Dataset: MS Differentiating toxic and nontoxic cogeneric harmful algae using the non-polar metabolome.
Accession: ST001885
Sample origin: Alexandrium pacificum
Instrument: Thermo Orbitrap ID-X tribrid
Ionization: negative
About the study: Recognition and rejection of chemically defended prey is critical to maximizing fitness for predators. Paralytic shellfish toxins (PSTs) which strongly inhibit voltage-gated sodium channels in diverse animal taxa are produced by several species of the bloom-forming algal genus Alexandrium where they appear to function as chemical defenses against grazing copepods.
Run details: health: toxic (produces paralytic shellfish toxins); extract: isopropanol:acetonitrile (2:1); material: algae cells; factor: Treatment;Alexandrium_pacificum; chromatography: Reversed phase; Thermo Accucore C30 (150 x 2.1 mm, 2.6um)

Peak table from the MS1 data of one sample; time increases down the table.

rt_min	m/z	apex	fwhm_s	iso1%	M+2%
0.12	215.869	2.9e5	7	-	-
0.12	219.846	2.0e5	11	-	-
0.12	217.866	1.9e5	6	-	-
0.13	205.840	4.8e5	11	-	-
0.13	207.837	4.2e5	11	3	36
0.14	197.808	5.9e5	9	3	46
0.14	195.811	4.7e5	9	3	-
0.41	170.833	2.0e5	30	-	-
0.68	219.846	2.3e5	2	-	-
0.68	341.913	2.1e5	2	-	-
0.69	155.866	1.2e6	2	-	-
0.69	205.840	1.0e6	2	-	-
0.69	207.837	1.0e6	2	-	-
0.69	193.816	9.0e5	2	-	-
0.69	257.820	6.8e5	2	-	-
0.69	255.823	6.3e5	2	-	-
0.69	209.834	3.6e5	2	-	-
0.69	259.817	2.2e5	2	-	-
0.69	163.840	2.1e5	2	-	-
0.69	165.837	2.1e5	2	-	-
0.69	163.897	1.9e5	12	-	-
0.70	153.869	1.6e6	3	-	-
0.70	160.843	2.6e5	2	-	-
0.71	724.506	2.8e5	3	-	-
0.72	245.067	3.0e5	2	-	-
0.73	226.966	1.1e6	6	-	-
0.73	295.059	5.9e5	6	-	-
0.73	173.045	3.9e5	4	-	-
0.73	535.160	3.4e5	3	-	-
0.73	421.091	3.1e5	3	-	-
0.73	467.151	2.9e5	4	-	-
0.73	457.172	2.7e5	3	-	-
0.73	339.108	2.6e5	3	-	-
0.73	371.059	2.2e5	2	-	-
0.74	413.106	5.0e5	4	-	-
0.74	478.157	3.5e5	3	-	-
0.74	369.038	3.4e5	4	-	-
0.74	465.135	3.1e5	3	-	-
0.74	480.173	3.0e5	4	-	-
0.74	577.205	2.7e5	4	-	-
0.74	494.189	2.7e5	4	-	-
0.74	275.958	2.5e5	4	-	-
0.74	337.129	2.3e5	3	-	-
0.75	339.103	1.4e6	8	-	-
0.75	345.130	8.8e5	6	-	-
0.75	444.898	7.6e5	4	-	-
0.75	266.925	7.4e5	4	-	-
0.75	293.044	6.2e5	6	-	-
0.75	446.896	5.7e5	3	-	-
0.75	454.927	5.2e5	4	-	-
0.75	218.934	5.0e5	4	-	-
0.75	490.892	4.7e5	3	-	-
0.75	155.911	4.6e5	4	-	-
0.75	332.915	4.4e5	4	-	-
0.75	480.863	4.4e5	3	-	-
0.75	491.892	4.2e5	3	-	-
0.75	515.176	3.9e5	4	-	-
0.75	367.040	3.3e5	4	-	-
0.75	425.064	3.1e5	3	-	-
0.75	353.042	3.0e5	3	-	-
0.75	492.173	2.6e5	3	-	-
0.75	553.207	2.5e5	4	-	-
0.75	383.111	2.3e5	2	-	-
0.76	279.064	1.6e6	7	-	-
0.76	366.881	1.3e6	4	-	-
0.76	216.937	1.2e6	5	-	-
0.76	368.879	1.0e6	4	-	-
0.76	243.874	7.3e5	3	-	-
0.76	330.917	5.6e5	4	-	-
0.76	234.841	5.0e5	3	-	-
0.76	398.905	4.4e5	3	-	-
0.76	492.889	4.3e5	4	-	-
0.76	369.879	4.3e5	2	-	-
0.76	336.094	4.1e5	4	-	-
0.76	243.099	3.6e5	5	-	-
0.76	445.128	3.4e5	3	-	-
0.76	501.160	3.3e5	5	-	-
0.76	371.067	3.3e5	3	-	-
0.76	249.054	2.9e5	4	-	-
0.76	395.093	2.6e5	4	-	-
0.76	434.870	2.5e5	3	-	-
0.76	251.033	2.5e5	4	-	-
0.77	340.946	7.1e5	5	-	-
0.77	482.860	5.4e5	3	-	-
0.77	370.876	4.4e5	3	-	-
0.77	232.844	3.4e5	4	-	-
0.77	408.934	3.4e5	2	-	-
0.77	431.112	2.8e5	2	-	-
0.77	371.048	2.3e5	3	-	-
0.77	195.812	1.8e6	4	-	-
0.77	457.133	1.0e6	6	-	-
0.78	295.095	1.4e6	9	-	-
0.78	385.111	1.3e6	2	-	-
0.78	305.080	1.3e6	13	-	-
0.78	307.059	1.2e6	6	-	-
0.78	713.474	1.0e6	6	48	-
0.78	401.107	8.8e5	6	-	-
0.78	723.503	8.7e5	3	-	-
0.78	471.149	8.4e5	6	-	-
0.78	415.122	7.6e5	6	-	-
